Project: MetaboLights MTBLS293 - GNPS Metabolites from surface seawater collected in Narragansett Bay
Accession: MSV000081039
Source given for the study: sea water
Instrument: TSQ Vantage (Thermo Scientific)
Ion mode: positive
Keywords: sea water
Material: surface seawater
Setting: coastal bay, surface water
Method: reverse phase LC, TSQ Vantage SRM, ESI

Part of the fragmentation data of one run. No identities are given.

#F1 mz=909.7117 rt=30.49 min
  569.0488 | 8
  583.4361 | 8
  593.4150 | 7
  611.5664 | 8
  613.4647 | 100
  614.3937 | 9
  654.5049 | 9
  655.1349 | 17
  681.4345 | 7
  705.3469 | 17
  729.5117 | 15
  769.3411 | 10
  789.3047 | 19
  848.7184 | 12
  849.3991 | 54
  851.1342 | 23
  863.8101 | 18
  891.2529 | 15

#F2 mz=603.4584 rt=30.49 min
  265.1617 | 10
  293.2379 | 100
  349.1788 | 27
  354.9631 | 7
  367.3611 | 9
  423.2489 | 8
  462.0152 | 10
  466.7682 | 13
  482.4379 | 15
  483.1453 | 12
  520.3269 | 9
  522.3605 | 16
  535.4565 | 15
  546.4189 | 9
  559.4153 | 7
  582.8431 | 10
  585.5023 | 18
  586.0745 | 22

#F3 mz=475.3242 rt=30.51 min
  308.2341 | 7
  357.4138 | 9
  392.4038 | 7
  394.3010 | 9
  407.0909 | 11
  414.3242 | 14
  415.2424 | 15
  418.2213 | 6
  432.2513 | 23
  432.9241 | 5
  439.1223 | 5
  447.2975 | 6
  457.3048 | 100
  458.2808 | 14

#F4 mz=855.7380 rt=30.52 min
  446.7709 | 21
  481.0325 | 23
  531.2245 | 15
  557.4081 | 27
  569.0861 | 14
  599.4745 | 65
  613.5796 | 24
  649.8864 | 19
  692.1432 | 25
  739.3663 | 15
  773.2825 | 17
  787.1346 | 29
  795.3792 | 46
  797.3146 | 15
  819.2343 | 22
  821.6574 | 42
  837.1695 | 100
  838.7164 | 34

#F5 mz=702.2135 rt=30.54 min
  341.2001 | 49
  355.1194 | 46
  400.1963 | 38
  428.9559 | 47
  430.9146 | 67
  444.7081 | 100
  446.3215 | 39
  460.9152 | 27
  518.9015 | 28
  524.4628 | 30
  560.3871 | 73
  596.3170 | 35
  601.2022 | 31
  645.4885 | 34
  655.5494 | 75
  657.1916 | 47
  666.8373 | 62
  684.0740 | 71

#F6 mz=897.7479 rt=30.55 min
  319.1753 | 20
  321.1731 | 16
  577.5599 | 12
  579.5126 | 6
  599.5203 | 11
  613.4852 | 34
  614.5201 | 13
  615.1182 | 19
  615.6416 | 21
  640.2625 | 6
  641.4491 | 100
  642.3931 | 17
  710.7691 | 5
  734.6882 | 5
  762.2217 | 4
  830.4016 | 6
  840.6807 | 6
  856.6948 | 4

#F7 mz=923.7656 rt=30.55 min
  303.1754 | 6
  319.1689 | 37
  321.1989 | 13
  613.3409 | 5
  639.4745 | 69
  640.3922 | 11
  641.4164 | 100
  642.5555 | 11
  667.3324 | 3
  744.5176 | 4
  787.5652 | 4
  790.3638 | 4
  807.7228 | 4
  808.4695 | 5
  846.2126 | 8
  864.4261 | 21
  906.4503 | 10
  915.5697 | 3

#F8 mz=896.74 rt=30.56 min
  319.1771 | 63
  613.0793 | 26
  613.6003 | 71
  615.6852 | 9
  619.8032 | 5
  621.5994 | 4
  639.4521 | 100
  679.0712 | 4
  693.0779 | 4
  714.2466 | 5
  836.3225 | 12
  857.9722 | 4
  877.3639 | 4
  878.1575 | 4

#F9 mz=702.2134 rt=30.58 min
  268.0018 | 23
  429.2034 | 23
  429.9446 | 37
  430.7860 | 50
  447.2480 | 25
  521.5754 | 17
  545.4128 | 16
  566.5676 | 100
  586.9809 | 21
  634.6652 | 85
  643.3761 | 24
  657.2922 | 19
  666.4896 | 19
  667.6332 | 21
  671.2036 | 20
  672.4693 | 21
  684.4533 | 60
  685.6835 | 81

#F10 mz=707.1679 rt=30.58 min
  381.4159 | 17
  457.2235 | 18
  468.2179 | 23
  490.7016 | 16
  502.9599 | 17
  579.5597 | 25
  593.3129 | 14
  607.9878 | 18
  624.5076 | 24
  625.6386 | 40
  645.9690 | 30
  646.7684 | 29
  647.3198 | 98
  650.5586 | 16
  663.3936 | 100
  671.6700 | 18
  688.5075 | 27
  689.4708 | 35

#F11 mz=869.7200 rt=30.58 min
  266.9098 | 34
  319.3784 | 32
  545.1986 | 17
  587.3071 | 23
  612.6111 | 24
  613.4103 | 100
  637.3710 | 23
  708.5328 | 22
  715.4548 | 16
  727.3627 | 17
  738.6084 | 43
  743.4282 | 39
  757.3613 | 19
  801.5594 | 28
  807.7020 | 29
  809.4478 | 71
  811.4979 | 93

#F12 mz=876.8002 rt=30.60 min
  520.2294 | 39
  558.6768 | 58
  577.5663 | 100
  592.6256 | 35
  594.4061 | 44
  603.6942 | 35
  619.3138 | 26
  623.8350 | 40
  660.1146 | 26
  663.3307 | 70
  666.3284 | 24
  702.4927 | 73
  757.8674 | 31
  807.6331 | 56
  808.6431 | 26
  832.5134 | 31
  840.4188 | 32
  859.8600 | 29

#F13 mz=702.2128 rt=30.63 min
  373.2667 | 33
  428.8500 | 45
  430.9032 | 58
  447.0635 | 79
  458.2299 | 39
  515.1800 | 50
  520.4631 | 41
  536.3249 | 42
  546.3002 | 32
  590.6663 | 35
  599.0964 | 31
  600.5480 | 36
  601.7299 | 59
  602.8479 | 100
  614.2407 | 28
  635.9886 | 83
  644.3033 | 77
  686.4692 | 69

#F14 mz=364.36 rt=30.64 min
  184.1359 | 11
  196.2475 | 15
  210.2631 | 12
  227.0650 | 11
  227.9441 | 10
  238.2471 | 12
  247.1758 | 33
  275.1294 | 30
  282.3409 | 100
  294.2767 | 11
  296.0219 | 16
  307.0438 | 9
  308.2051 | 12
  321.3684 | 10
  322.7151 | 7
  346.1268 | 12
  346.7014 | 8
  347.2102 | 24

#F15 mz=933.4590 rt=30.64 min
  357.3209 | 33
  373.3485 | 24
  467.1934 | 19
  485.3219 | 27
  486.0860 | 11
  564.9245 | 18
  583.2072 | 31
  599.1379 | 27
  637.3898 | 23
  675.3722 | 15
  677.3998 | 15
  813.2378 | 26
  873.4655 | 100
  874.9942 | 12
  897.2592 | 18
  898.4798 | 21
  915.1374 | 87
  916.0456 | 23

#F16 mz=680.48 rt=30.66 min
  407.1791 | 19
  471.2179 | 34
  490.2934 | 24
  513.3007 | 36
  594.5527 | 19
  595.1261 | 40
  607.4860 | 22
  608.6469 | 23
  620.4760 | 100
  621.3393 | 61
  621.9667 | 24
  633.2776 | 32
  634.1194 | 28
  635.2481 | 21
  643.9514 | 25
  661.4612 | 81
  662.5704 | 83
  663.7066 | 90

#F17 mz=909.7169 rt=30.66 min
  319.2136 | 9
  413.3366 | 9
  513.6744 | 6
  606.5684 | 5
  613.3855 | 73
  614.3973 | 100
  615.2499 | 31
  615.8670 | 6
  626.3182 | 29
  627.2578 | 22
  628.1390 | 20
  628.7111 | 9
  653.3593 | 20
  654.4912 | 67
  655.2326 | 35
  813.5814 | 6
  851.4258 | 6
  867.4725 | 10

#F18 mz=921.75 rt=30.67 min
  411.7598 | 8
  484.0636 | 8
  524.6888 | 7
  620.5333 | 5
  621.6486 | 6
  639.3106 | 12
  648.7551 | 13
  724.5067 | 15
  783.3145 | 6
  801.5455 | 17
  804.8369 | 7
  817.4911 | 8
  852.4275 | 11
  861.4802 | 100
  862.0559 | 7
  863.7827 | 6
  885.5712 | 9
  903.6224 | 20

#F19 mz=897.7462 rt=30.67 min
  319.1786 | 47
  320.0385 | 12
  322.3940 | 14
  545.2294 | 14
  600.4965 | 10
  607.1790 | 9
  613.5210 | 12
  614.5910 | 13
  615.6089 | 26
  616.4989 | 44
  628.3435 | 10
  631.2238 | 14
  641.5681 | 40
  642.5475 | 100
  643.4785 | 25
  823.4697 | 16
  853.5584 | 11
  881.2314 | 11

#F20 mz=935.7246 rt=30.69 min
  495.2447 | 5
  542.7018 | 4
  587.4340 | 4
  639.6153 | 36
  640.5751 | 100
  641.7707 | 6
  654.6270 | 50
  661.3706 | 8
  755.8286 | 5
  778.3846 | 6
  803.2039 | 5
  817.5287 | 12
  821.2333 | 6
  852.9797 | 8
  877.1998 | 27
  878.5994 | 5
  918.9127 | 9
  919.4240 | 27

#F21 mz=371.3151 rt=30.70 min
  109.0649 | 3
  128.8636 | 78
  146.8810 | 78
  173.0177 | 3
  220.0007 | 4
  227.2673 | 4
  234.9421 | 7
  240.8279 | 53
  254.7952 | 11
  258.1172 | 4
  259.0066 | 100
  274.2878 | 4
  313.0643 | 9
  329.1743 | 9
  335.3846 | 5
  342.3540 | 5
  353.2280 | 36
  355.1016 | 8

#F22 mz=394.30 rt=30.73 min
  151.0075 | 8
  190.9970 | 16
  216.0370 | 8
  271.1016 | 10
  281.0901 | 100
  282.1346 | 89
  311.7245 | 27
  321.0530 | 10
  323.2382 | 19
  335.3607 | 20
  336.1386 | 16
  350.0929 | 22
  351.3744 | 14
  352.4314 | 8
  358.9139 | 8
  368.8151 | 11
  376.3510 | 9
  377.3782 | 10

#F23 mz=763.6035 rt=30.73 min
  368.8935 | 16
  393.3539 | 100
  399.1168 | 15
  559.4210 | 10
  577.3289 | 9
  595.0184 | 12
  604.3814 | 23
  626.7344 | 37
  627.4716 | 22
  645.1874 | 18
  663.6033 | 9
  699.5057 | 9
  703.2514 | 58
  705.5317 | 11
  709.9816 | 13
  719.6816 | 10
  745.0746 | 26
  745.6379 | 11

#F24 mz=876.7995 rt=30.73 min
  515.3211 | 13
  561.3534 | 11
  577.4995 | 25
  584.2827 | 7
  603.2359 | 10
  604.7153 | 9
  633.0945 | 6
  637.6282 | 11
  697.5325 | 6
  749.0787 | 8
  757.4283 | 44
  797.5971 | 8
  801.3532 | 9
  808.5499 | 8
  817.5269 | 100
  819.7084 | 5
  822.3203 | 12
  831.1742 | 6

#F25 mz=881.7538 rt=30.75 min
  569.6597 | 6
  577.5397 | 10
  599.5422 | 100
  603.3978 | 15
  613.6560 | 10
  625.3206 | 56
  625.8346 | 34
  626.3964 | 14
  646.4445 | 11
  656.2395 | 5
  669.0969 | 5
  678.7007 | 5
  696.4597 | 9
  756.8094 | 5
  765.8961 | 7
  777.4935 | 6
  822.6204 | 8
  836.5383 | 5

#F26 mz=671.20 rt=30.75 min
  319.2876 | 8
  329.0597 | 5
  333.2487 | 5
  347.1788 | 22
  365.1566 | 13
  375.2055 | 27
  381.3407 | 5
  447.4719 | 6
  489.0447 | 6
  509.1596 | 100
  510.3248 | 4
  584.6140 | 7
  597.0880 | 9
  598.3217 | 6
  625.1764 | 9
  627.1738 | 11
  632.7302 | 5
  653.2930 | 6

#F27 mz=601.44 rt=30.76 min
  242.0683 | 10
  291.2477 | 100
  292.0919 | 10
  333.3895 | 7
  345.2736 | 8
  347.2020 | 44
  353.2413 | 13
  363.9307 | 10
  371.3324 | 12
  464.8661 | 7
  474.3869 | 9
  511.1722 | 7
  533.6169 | 10
  556.5167 | 7
  565.1416 | 13
  573.1382 | 7
  583.5783 | 19
  584.3813 | 12

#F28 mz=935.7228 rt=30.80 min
  611.1306 | 11
  637.6515 | 8
  639.6970 | 10
  654.4445 | 13
  655.2476 | 17
  679.5673 | 16
  681.4885 | 9
  701.5359 | 15
  815.5216 | 65
  823.0630 | 14
  852.7438 | 8
  866.7155 | 10
  867.5812 | 8
  875.1946 | 100
  875.7498 | 16
  897.5530 | 8
  917.0319 | 11
  917.5406 | 11

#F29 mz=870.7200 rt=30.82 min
  319.1482 | 25
  551.4811 | 3
  573.5538 | 3
  587.4475 | 7
  592.8720 | 5
  595.0859 | 4
  597.7328 | 4
  613.4629 | 100
  614.5860 | 3
  706.6609 | 3
  732.6848 | 3
  743.3397 | 3
  754.3811 | 4
  764.5722 | 3
  812.7980 | 3
  814.3642 | 4
  823.5826 | 9
  824.4452 | 14

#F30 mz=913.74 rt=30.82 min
  580.4895 | 11
  613.5189 | 18
  614.5526 | 35
  615.3925 | 40
  616.5202 | 55
  617.9578 | 30
  628.1808 | 22
  629.5929 | 12
  642.7955 | 13
  656.4211 | 100
  657.5605 | 42
  671.4856 | 13
  765.7150 | 12
  768.3788 | 13
  793.4898 | 22
  851.0872 | 9
  867.5416 | 13
  895.0571 | 9

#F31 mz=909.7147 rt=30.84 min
  589.8072 | 6
  613.4113 | 57
  626.3953 | 5
  636.3528 | 5
  653.4796 | 100
  654.0234 | 9
  655.3009 | 28
  672.2915 | 9
  706.0684 | 8
  723.3437 | 6
  775.1373 | 6
  789.6312 | 12
  813.4680 | 14
  837.4617 | 6
  849.3285 | 53
  851.5468 | 8
  852.9311 | 7
  890.9816 | 9

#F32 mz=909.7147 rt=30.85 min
  419.2815 | 3
  604.9386 | 8
  611.4666 | 4
  613.5229 | 100
  614.4329 | 11
  625.5957 | 5
  626.5610 | 3
  627.5396 | 12
  639.3758 | 5
  653.5309 | 64
  654.1490 | 2
  671.0575 | 2
  672.6406 | 2
  680.5839 | 3
  718.6473 | 3
  780.5121 | 4
  790.3038 | 5
  850.4807 | 4

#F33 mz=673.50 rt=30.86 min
  319.2414 | 44
  375.2739 | 70
  377.2059 | 37
  389.0268 | 53
  391.2825 | 33
  422.3235 | 29
  485.1472 | 30
  509.2847 | 64
  511.2235 | 100
  515.4709 | 35
  527.5253 | 44
  557.2072 | 39
  605.0909 | 34
  614.4787 | 51
  615.5257 | 76
  646.6335 | 41
  655.2283 | 35
  656.4618 | 32

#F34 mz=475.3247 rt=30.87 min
  315.0211 | 5
  392.2087 | 16
  394.2030 | 15
  413.7776 | 7
  414.3946 | 25
  415.4524 | 15
  431.3671 | 9
  432.2544 | 19
  433.2468 | 8
  434.3471 | 7
  456.4398 | 11
  457.4524 | 100
  458.3773 | 32

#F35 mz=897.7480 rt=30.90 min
  319.2338 | 38
  321.2867 | 34
  370.1271 | 4
  597.3869 | 6
  599.5336 | 7
  601.6193 | 4
  602.8886 | 4
  610.6013 | 7
  613.5761 | 15
  614.5938 | 5
  615.5842 | 41
  616.3849 | 6
  640.9693 | 9
  641.4954 | 100
  642.3191 | 5
  729.8832 | 4
  802.0589 | 4
  812.7925 | 11

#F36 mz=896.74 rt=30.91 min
  319.2578 | 25
  359.3641 | 2
  452.8770 | 2
  613.3814 | 62
  613.9335 | 2
  615.6505 | 7
  624.0684 | 2
  639.4924 | 100
  664.5167 | 3
  692.4594 | 3
  802.5560 | 2
  816.1314 | 3
  828.1412 | 2
  834.5520 | 3

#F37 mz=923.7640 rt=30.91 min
  319.1712 | 21
  321.3375 | 8
  433.3893 | 3
  493.3395 | 3
  553.4825 | 3
  627.4722 | 6
  636.7178 | 2
  639.5233 | 41
  640.3703 | 5
  641.4308 | 100
  642.2888 | 3
  667.5632 | 4
  720.3437 | 3
  788.5889 | 3
  796.9580 | 3
  808.6675 | 5
  864.3994 | 24
  883.0801 | 6

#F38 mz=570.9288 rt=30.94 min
  212.2048 | 3
  248.9112 | 3
  293.2087 | 4
  316.8937 | 42
  317.7736 | 16
  318.8511 | 100
  406.0071 | 4
  435.0321 | 3
  437.0339 | 6
  446.3995 | 5
  447.1727 | 4
  514.4532 | 5
  515.3490 | 4
  527.3992 | 3
  528.3637 | 5
  534.4398 | 4
  539.0258 | 3
  554.3187 | 4

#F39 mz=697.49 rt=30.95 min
  280.2887 | 22
  413.2346 | 41
  445.0493 | 40
  461.3034 | 21
  469.1848 | 64
  537.2449 | 22
  546.1554 | 21
  577.6247 | 20
  580.7099 | 19
  605.3937 | 42
  610.9951 | 21
  625.1653 | 22
  637.2643 | 100
  638.1437 | 44
  640.9166 | 20
  669.2646 | 22
  679.1151 | 47
  680.4350 | 48

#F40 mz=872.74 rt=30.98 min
  319.0930 | 6
  321.2517 | 40
  514.5776 | 7
  551.5645 | 5
  571.8762 | 7
  573.8864 | 5
  593.4418 | 10
  594.2279 | 8
  614.4371 | 15
  615.5609 | 100
  616.5483 | 22
  667.2691 | 6
  671.4666 | 6
  736.3408 | 9
  746.6603 | 15
  804.1132 | 15
  812.5617 | 7
  835.8997 | 6

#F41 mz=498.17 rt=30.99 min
  293.2008 | 7
  319.2943 | 5
  336.2273 | 100
  338.2987 | 9
  377.1726 | 6
  378.2835 | 5
  381.1765 | 5
  415.0226 | 9
  416.3319 | 6
  437.2474 | 5
  438.3222 | 16
  441.1514 | 5
  453.4011 | 5
  456.7562 | 5
  469.2172 | 11
  477.1989 | 8
  479.1222 | 10
  480.3506 | 16

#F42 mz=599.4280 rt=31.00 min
  200.1570 | 4
  331.1178 | 16
  332.1181 | 6
  343.2577 | 100
  345.1633 | 10
  426.1699 | 4
  455.9460 | 3
  457.3978 | 4
  462.8854 | 5
  514.5928 | 3
  518.4225 | 8
  531.1004 | 7
  540.4368 | 6
  555.4153 | 7
  556.5209 | 3
  567.5917 | 4
  580.7015 | 11
  581.4229 | 10

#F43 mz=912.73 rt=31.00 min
  319.3347 | 3
  333.1382 | 2
  504.6076 | 2
  613.3724 | 22
  613.9601 | 1
  614.5999 | 5
  615.4545 | 26
  629.4357 | 6
  654.3429 | 6
  655.5775 | 43
  656.7098 | 4
  692.9223 | 2
  766.5768 | 2
  776.7551 | 2
  844.5861 | 5
  854.3481 | 2
  868.6988 | 2
  912.7289 | 100

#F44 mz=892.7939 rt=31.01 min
  377.1999 | 6
  502.4261 | 7
  506.5719 | 3
  576.5694 | 5
  593.5404 | 3
  601.7833 | 4
  613.7796 | 3
  625.5789 | 3
  645.3552 | 6
  685.6676 | 4
  691.6873 | 8
  713.4883 | 5
  773.6521 | 8
  808.3439 | 6
  825.0321 | 6
  825.6774 | 16
  833.4418 | 100
  875.5267 | 14

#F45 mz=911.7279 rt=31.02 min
  511.7201 | 8
  513.5157 | 8
  595.1749 | 6
  613.5390 | 100
  614.5100 | 70
  615.4208 | 24
  623.3300 | 5
  626.4554 | 8
  627.2272 | 14
  627.8804 | 7
  628.5292 | 14
  653.3482 | 26
  654.4755 | 88
  655.5667 | 33
  685.1093 | 6
  774.9488 | 8
  851.6426 | 15
  893.5295 | 16

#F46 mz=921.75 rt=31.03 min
  266.1302 | 6
  316.8823 | 5
  319.1701 | 7
  355.3997 | 6
  430.9895 | 6
  473.2168 | 6
  507.0623 | 5
  571.5154 | 5
  619.3896 | 5
  631.4241 | 6
  639.5786 | 22
  684.8338 | 5
  763.7150 | 6
  801.5314 | 9
  803.7155 | 10
  805.5685 | 6
  861.3832 | 100
  885.5714 | 8

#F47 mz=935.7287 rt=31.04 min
  319.3142 | 4
  359.2981 | 1
  531.4591 | 2
  599.3647 | 16
  618.4870 | 4
  639.4213 | 100
  640.5069 | 5
  653.4866 | 20
  654.0384 | 7
  655.6720 | 7
  658.5291 | 2
  800.4527 | 3
  810.1150 | 12
  876.2905 | 8
  918.4122 | 8

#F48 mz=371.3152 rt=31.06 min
  110.9039 | 8
  128.8964 | 48
  146.9070 | 40
  234.9147 | 2
  241.0744 | 15
  254.7893 | 13
  259.0190 | 100
  265.3003 | 2
  290.2401 | 7
  303.1089 | 5
  311.3421 | 4
  328.1815 | 2
  328.7438 | 5
  329.2750 | 2
  353.1998 | 7
  354.2573 | 4
  355.0807 | 7
  356.0511 | 3

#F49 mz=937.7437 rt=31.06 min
  635.4312 | 38
  639.3984 | 16
  640.3834 | 100
  641.9139 | 13
  642.9945 | 18
  653.5047 | 57
  654.5531 | 85
  664.8828 | 12
  699.3499 | 13
  719.1176 | 27
  757.2851 | 14
  793.5178 | 25
  817.5331 | 41
  876.5852 | 17
  877.4318 | 84
  883.9871 | 16
  894.2504 | 17
  919.1422 | 33

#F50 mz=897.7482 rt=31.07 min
  319.1615 | 13
  321.3822 | 18
  600.6058 | 14
  613.6525 | 21
  614.3758 | 26
  615.4216 | 37
  616.2476 | 32
  617.7555 | 10
  640.7511 | 8
  641.4906 | 41
  642.4252 | 100
  643.4299 | 8
  767.1205 | 12
  815.1821 | 13
  831.5312 | 20
  853.3559 | 10
  864.7169 | 17
  876.2468 | 12

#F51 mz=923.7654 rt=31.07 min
  319.0638 | 10
  322.2377 | 8
  513.8953 | 13
  590.3444 | 7
  612.1518 | 11
  627.4065 | 7
  629.7979 | 6
  639.5286 | 17
  640.4626 | 98
  641.3646 | 32
  642.4278 | 100
  652.5894 | 8
  679.3513 | 10
  788.6130 | 10
  805.6390 | 6
  865.3246 | 50
  867.6736 | 9
  879.1865 | 16

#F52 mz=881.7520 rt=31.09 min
  577.5666 | 10
  599.5112 | 100
  600.3090 | 4
  603.4745 | 6
  610.9890 | 8
  625.5936 | 54
  666.4197 | 5
  762.0674 | 8
  764.2183 | 5
  813.9041 | 12
  822.4088 | 9
  824.4915 | 5
  833.5672 | 6
  836.3110 | 5
  844.2728 | 6
  846.3243 | 10
  853.5748 | 5
  854.6211 | 8

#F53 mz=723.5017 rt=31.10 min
  367.4046 | 2
  395.1932 | 6
  401.2111 | 3
  413.3435 | 8
  439.2241 | 15
  503.1203 | 3
  511.1594 | 2
  554.8585 | 4
  569.4844 | 3
  596.3885 | 3
  603.4222 | 8
  606.4891 | 2
  641.5875 | 6
  663.3723 | 55
  667.4182 | 2
  687.2902 | 4
  706.5378 | 3
  723.5089 | 100

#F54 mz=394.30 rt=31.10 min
  135.1170 | 10
  212.9229 | 10
  226.0686 | 9
  266.1994 | 20
  267.1612 | 19
  268.7796 | 10
  270.2548 | 12
  281.0558 | 92
  282.2264 | 100
  294.8873 | 10
  312.3229 | 17
  321.2691 | 23
  335.3065 | 23
  351.0360 | 17
  352.0753 | 10
  370.7362 | 19
  376.1754 | 22
  379.9236 | 8

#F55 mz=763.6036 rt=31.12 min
  393.1514 | 66
  478.9031 | 12
  507.4201 | 11
  587.2004 | 7
  587.7419 | 8
  600.9450 | 21
  602.2650 | 10
  639.4881 | 14
  645.7279 | 7
  657.1974 | 23
  703.5209 | 100
  704.4337 | 17
  705.1933 | 7
  705.6985 | 7
  719.3126 | 12
  732.2518 | 9
  745.1777 | 7
  758.9334 | 9

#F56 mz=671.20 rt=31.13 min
  283.1411 | 5
  319.3053 | 7
  347.1553 | 44
  348.1282 | 7
  365.1788 | 15
  375.2532 | 17
  414.6862 | 6
  427.9152 | 6
  502.5693 | 8
  509.0838 | 100
  510.2260 | 10
  527.3715 | 6
  596.9955 | 5
  597.5587 | 9
  602.4737 | 12
  625.5867 | 6
  640.9852 | 5
  653.4245 | 5

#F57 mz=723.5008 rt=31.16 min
  315.9030 | 15
  413.3270 | 39
  414.1628 | 24
  422.4078 | 16
  439.3951 | 41
  458.3547 | 16
  514.2415 | 30
  542.5082 | 14
  545.4749 | 15
  619.8781 | 17
  625.3166 | 16
  642.5240 | 13
  656.6454 | 36
  658.7560 | 22
  664.3711 | 100
  665.8915 | 31
  678.2606 | 21
  706.2427 | 33

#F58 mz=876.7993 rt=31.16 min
  333.1919 | 12
  545.3151 | 10
  565.4327 | 11
  577.5148 | 41
  578.6259 | 20
  603.5332 | 9
  604.6914 | 8
  706.6588 | 7
  731.4197 | 11
  757.4023 | 21
  767.7442 | 7
  775.6833 | 7
  817.5781 | 100
  819.4929 | 15
  820.0062 | 8
  839.3920 | 6
  859.4575 | 30
  870.7626 | 10

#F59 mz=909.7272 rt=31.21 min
  489.9786 | 4
  613.4341 | 100
  614.6134 | 12
  625.3669 | 9
  627.5416 | 14
  639.4617 | 4
  653.2300 | 25
  653.7651 | 34
  654.5308 | 14
  655.6995 | 3
  723.9853 | 4
  784.6744 | 3
  790.4011 | 4
  810.6251 | 4
  850.4594 | 10
  876.6988 | 3
  891.5090 | 4
  892.3604 | 10

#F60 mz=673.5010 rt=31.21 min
  319.2443 | 100
  320.2015 | 20
  375.1463 | 97
  377.1878 | 21
  417.3388 | 20
  432.2432 | 16
  437.2982 | 16
  475.1224 | 28
  495.2994 | 20
  509.1595 | 27
  511.4151 | 28
  512.2444 | 23
  529.2694 | 19
  536.9236 | 20
  549.3047 | 16
  573.1380 | 20
  605.1491 | 22
  655.2977 | 18
